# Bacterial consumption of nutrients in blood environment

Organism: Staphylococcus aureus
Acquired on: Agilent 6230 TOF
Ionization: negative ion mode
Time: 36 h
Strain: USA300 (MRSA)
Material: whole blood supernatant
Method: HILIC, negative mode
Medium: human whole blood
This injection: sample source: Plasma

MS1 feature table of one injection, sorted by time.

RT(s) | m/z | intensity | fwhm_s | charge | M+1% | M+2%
667 | 712.337 | 1.0e4 | 6 | - | - | -
667 | 301.990 | 7.6e3 | 34 | - | - | -
667 | 725.282 | 7.4e3 | 7 | - | - | -
668 | 265.940 | 1.1e4 | 64 | - | - | -
668 | 762.762 | 7.8e3 | 53 | - | - | -
668 | 476.843 | 6.3e3 | 81 | - | - | -
669 | 172.945 | 1.1e4 | 9 | - | - | -
669 | 732.318 | 8.5e3 | 9 | - | - | -
669 | 217.016 | 8.2e3 | 11 | - | - | -
670 | 266.936 | 1.6e4 | 14 | - | - | -
670 | 90.148 | 1.2e4 | 10 | - | - | -
670 | 542.830 | 1.0e4 | 57 | - | - | -
670 | 474.843 | 9.8e3 | 84 | - | - | -
671 | 364.087 | 2.9e4 | 11 | - | - | -
671 | 620.843 | 1.3e4 | 55 | - | - | -
671 | 250.124 | 8.0e3 | 11 | - | - | -
672 | 682.326 | 2.0e4 | 6 | 1 | 35 | -
672 | 796.318 | 7.7e3 | 6 | 1 | 48 | -
672 | 340.066 | 7.5e3 | 75 | - | - | -
673 | 158.987 | 2.1e4 | 123 | - | - | -
673 | 220.944 | 1.5e4 | 7 | - | - | -
673 | 704.288 | 1.0e4 | 7 | - | - | -
673 | 164.955 | 7.6e3 | 86 | - | - | -
675 | 182.026 | 1.2e4 | 31 | - | - | -
676 | 775.325 | 1.3e4 | 7 | 1 | 49 | 44
676 | 406.855 | 9.4e3 | 134 | - | - | -
676 | 310.116 | 8.2e3 | 10 | - | - | -
677 | 213.942 | 2.6e4 | 31 | - | - | -
677 | 378.103 | 2.5e4 | 11 | - | - | -
679 | 154.061 | 2.6e4 | 7 | - | - | -
679 | 181.976 | 2.6e4 | 69 | - | - | -
679 | 222.048 | 1.7e4 | 9 | - | - | -
679 | 266.939 | 1.5e4 | 14 | - | - | -
679 | 290.037 | 1.5e4 | 5 | - | - | -
680 | 1038.002 | 9.0e3 | 41 | - | - | -
680 | 275.005 | 8.4e3 | 26 | - | - | -
681 | 155.005 | 1.2e4 | 34 | - | - | -
682 | 262.089 | 3.0e4 | 25 | - | - | -
682 | 258.921 | 7.2e3 | 11 | - | - | -
684 | 158.981 | 2.4e4 | 10 | - | - | -
684 | 279.077 | 2.0e4 | 22 | - | - | -
684 | 610.815 | 9.8e3 | 58 | - | - | -
684 | 296.974 | 8.2e3 | 15 | - | - | -
685 | 86.987 | 3.2e4 | 67 | - | - | -
685 | 217.936 | 8.3e3 | 46 | - | - | -
685 | 127.986 | 7.4e3 | 135 | - | - | -
686 | 136.986 | 3.1e4 | 78 | - | - | -
686 | 536.882 | 1.8e4 | 56 | - | - | -
686 | 394.892 | 6.9e3 | 25 | - | - | -
686 | 746.784 | 6.8e3 | 40 | - | - | -
687 | 322.893 | 1.3e4 | 71 | - | - | -
687 | 678.800 | 8.6e3 | 53 | - | - | -
687 | 594.840 | 8.1e3 | 48 | - | - | -
687 | 302.999 | 7.2e3 | 8 | - | - | -
688 | 468.896 | 2.1e4 | 50 | - | - | -
688 | 452.921 | 1.3e4 | 27 | - | - | -
688 | 604.866 | 1.0e4 | 50 | - | - | -
688 | 662.828 | 6.6e3 | 13 | - | - | -
689 | 90.148 | 1.4e4 | 15 | - | - | -
689 | 280.918 | 1.2e4 | 7 | - | - | -
689 | 194.101 | 1.2e4 | 20 | - | - | -
689 | 198.957 | 1.1e4 | 11 | - | - | -
689 | 526.855 | 8.4e3 | 49 | - | - | -
690 | 390.881 | 1.1e4 | 54 | - | - | -
690 | 672.846 | 7.1e3 | 32 | - | - | -
691 | 182.985 | 1.3e4 | 42 | - | - | -
691 | 656.880 | 1.1e4 | 77 | - | - | -
691 | 458.868 | 1.0e4 | 55 | - | - | -
691 | 374.905 | 8.2e3 | 25 | - | - | -
691 | 176.845 | 7.7e3 | 9 | - | - | -
692 | 306.919 | 1.2e4 | 49 | - | - | -
692 | 688.825 | 8.4e3 | 49 | - | - | -
693 | 104.953 | 2.4e4 | 75 | - | - | -
693 | 96.969 | 2.4e4 | 97 | - | - | -
693 | 240.929 | 7.8e3 | 43 | - | - | -
694 | 223.044 | 2.3e4 | 30 | - | - | -
694 | 238.930 | 1.8e4 | 41 | - | - | -
694 | 265.943 | 1.1e4 | 23 | - | - | -
694 | 296.968 | 9.1e3 | 14 | - | - | -
694 | 162.945 | 7.6e3 | 35 | - | - | -
695 | 283.008 | 2.9e4 | 25 | - | - | -
695 | 307.149 | 2.3e4 | 8 | - | - | -
695 | 356.180 | 1.9e4 | 13 | - | - | -
695 | 342.996 | 1.8e4 | 9 | - | - | -
695 | 248.039 | 1.5e4 | 43 | - | - | -
695 | 421.146 | 8.9e3 | 4 | - | - | -
695 | 298.932 | 8.1e3 | 9 | - | - | -
695 | 394.900 | 6.4e3 | 9 | - | - | -
696 | 194.973 | 3.0e4 | 49 | - | - | -
696 | 206.960 | 3.0e4 | 13 | - | - | -
696 | 156.962 | 2.6e4 | 25 | - | - | -
696 | 145.096 | 2.1e4 | 4 | - | - | -
696 | 266.942 | 1.9e4 | 8 | - | - | -
696 | 334.933 | 1.8e4 | 13 | - | - | -
696 | 297.045 | 1.7e4 | 6 | - | - | -
696 | 286.950 | 1.7e4 | 29 | - | - | -
696 | 344.992 | 1.4e4 | 9 | - | - | -
696 | 205.964 | 1.2e4 | 8 | - | - | -
696 | 349.060 | 1.1e4 | 6 | - | - | -
696 | 226.046 | 1.0e4 | 26 | - | - | -
696 | 203.052 | 9.9e3 | 6 | - | - | -
696 | 159.063 | 9.6e3 | 12 | - | - | -
696 | 417.045 | 9.1e3 | 7 | - | - | -
696 | 365.035 | 9.1e3 | 10 | - | - | -
696 | 262.917 | 8.9e3 | 17 | - | - | -
696 | 314.926 | 8.0e3 | 8 | - | - | -
696 | 200.935 | 7.7e3 | 35 | - | - | -
696 | 304.051 | 7.5e3 | 4 | - | - | -
696 | 318.941 | 7.5e3 | 14 | - | - | -
696 | 375.132 | 7.3e3 | 11 | - | - | -
696 | 270.054 | 7.3e3 | 27 | - | - | -
696 | 501.005 | 7.2e3 | 6 | - | - | -
696 | 257.956 | 7.2e3 | 10 | - | - | -
696 | 276.942 | 6.7e3 | 27 | - | - | -
696 | 433.021 | 6.2e3 | 6 | - | - | -
697 | 286.026 | 2.5e4 | 26 | - | - | -
697 | 318.116 | 2.4e4 | 9 | - | - | -
697 | 160.954 | 2.0e4 | 22 | - | - | -
697 | 172.948 | 1.7e4 | 37 | - | - | -
697 | 203.966 | 1.6e4 | 27 | - | - | -
697 | 178.943 | 1.3e4 | 24 | - | - | -
697 | 89.024 | 1.0e4 | 128 | - | - | -
697 | 246.936 | 9.5e3 | 24 | - | - | -
697 | 219.958 | 8.9e3 | 6 | - | - | -
697 | 224.996 | 8.6e3 | 25 | - | - | -
697 | 250.129 | 8.5e3 | 25 | - | - | -
697 | 360.985 | 8.2e3 | 9 | - | - | -
697 | 336.934 | 7.9e3 | 12 | - | - | -
697 | 333.936 | 7.4e3 | 35 | - | - | -
697 | 268.974 | 6.9e3 | 7 | - | - | -
697 | 289.055 | 6.5e3 | 11 | - | - | -
698 | 311.167 | 3.2e4 | 162 | - | - | -
698 | 220.954 | 2.1e4 | 7 | - | - | -
698 | 176.945 | 2.0e4 | 15 | - | - | -
698 | 192.938 | 1.3e4 | 19 | - | - | -
698 | 288.947 | 1.3e4 | 9 | - | - | -
698 | 141.984 | 1.2e4 | 47 | - | - | -
698 | 157.007 | 1.1e4 | 37 | - | - | -
698 | 224.948 | 8.8e3 | 26 | - | - | -
699 | 124.990 | 2.8e4 | 48 | - | - | -
699 | 135.970 | 2.5e4 | 189 | - | - | -
699 | 136.989 | 2.2e4 | 5 | - | - | -
699 | 297.150 | 1.4e4 | 160 | 1 | 27 | -
699 | 192.974 | 1.3e4 | 24 | - | - | -
699 | 339.215 | 1.3e4 | 8 | - | - | -
700 | 325.183 | 2.8e4 | 160 | - | - | -
700 | 182.029 | 2.5e4 | 13 | - | - | -
700 | 155.007 | 2.3e4 | 15 | - | - | -
700 | 274.175 | 1.9e4 | 11 | - | - | -
700 | 178.841 | 1.5e4 | 57 | - | - | -
701 | 493.017 | 3.6e4 | 15 | 1 | 17 | 25
701 | 136.862 | 2.3e4 | 48 | - | - | -
701 | 1021.674 | 1.2e4 | 18 | - | - | -
701 | 176.842 | 1.1e4 | 99 | - | - | -
701 | 240.093 | 9.0e3 | 10 | - | - | -
702 | 190.928 | 3.5e4 | 11 | - | - | -
702 | 213.937 | 3.2e4 | 10 | - | - | -
702 | 160.975 | 2.3e4 | 18 | - | - | -
702 | 134.948 | 1.7e4 | 29 | - | - | -
702 | 294.951 | 1.6e4 | 11 | 1 | 25 | -
702 | 148.952 | 1.3e4 | 18 | - | - | -
703 | 119.946 | 3.2e4 | 25 | - | - | -
703 | 291.166 | 2.9e4 | 12 | 1 | 20 | -
703 | 103.976 | 2.3e4 | 34 | - | - | -
703 | 153.973 | 1.9e4 | 35 | - | - | -
703 | 495.303 | 1.6e4 | 24 | - | - | -
703 | 424.905 | 1.0e4 | 8 | - | - | -
703 | 394.893 | 9.7e3 | 23 | - | - | -
703 | 259.950 | 9.1e3 | 67 | - | - | -
703 | 150.947 | 7.7e3 | 12 | - | - | -
703 | 237.983 | 6.9e3 | 39 | - | - | -
703 | 576.853 | 6.5e3 | 9 | - | - | -
704 | 172.940 | 2.2e4 | 21 | - | - | -
704 | 320.889 | 1.1e4 | 13 | - | - | -
704 | 647.267 | 1.1e4 | 9 | 1 | 32 | -
704 | 182.893 | 8.1e3 | 14 | - | - | -
704 | 136.903 | 7.4e3 | 4 | - | - | -
704 | 262.933 | 6.4e3 | 7 | - | - | -
705 | 162.941 | 6.6e3 | 11 | - | - | -
706 | 121.943 | 1.1e4 | 26 | - | - | -
706 | 128.877 | 7.8e3 | 21 | - | - | -
708 | 356.921 | 1.9e4 | 76 | - | - | -
708 | 554.865 | 9.4e3 | 12 | - | - | -
708 | 402.913 | 8.2e3 | 17 | - | - | -
708 | 628.806 | 6.4e3 | 19 | - | - | -
709 | 524.847 | 8.4e3 | 52 | - | - | -
709 | 346.899 | 7.4e3 | 13 | - | - | -
710 | 294.948 | 1.3e4 | 6 | - | - | -
710 | 326.910 | 1.2e4 | 13 | - | - | -
710 | 718.302 | 1.1e4 | 10 | 1 | 41 | 39
710 | 544.843 | 1.0e4 | 82 | - | - | -
710 | 392.893 | 9.3e3 | 11 | - | - | -
710 | 518.836 | 9.2e3 | 80 | - | - | -
710 | 638.822 | 7.7e3 | 16 | - | - | -
710 | 700.798 | 7.2e3 | 19 | - | - | -
711 | 388.875 | 1.3e4 | 10 | - | - | -
711 | 508.869 | 9.0e3 | 24 | - | - | -
711 | 486.877 | 1.6e4 | 72 | 1 | 30 | -
711 | 456.863 | 9.0e3 | 59 | - | - | -
711 | 560.824 | 7.9e3 | 10 | - | - | -
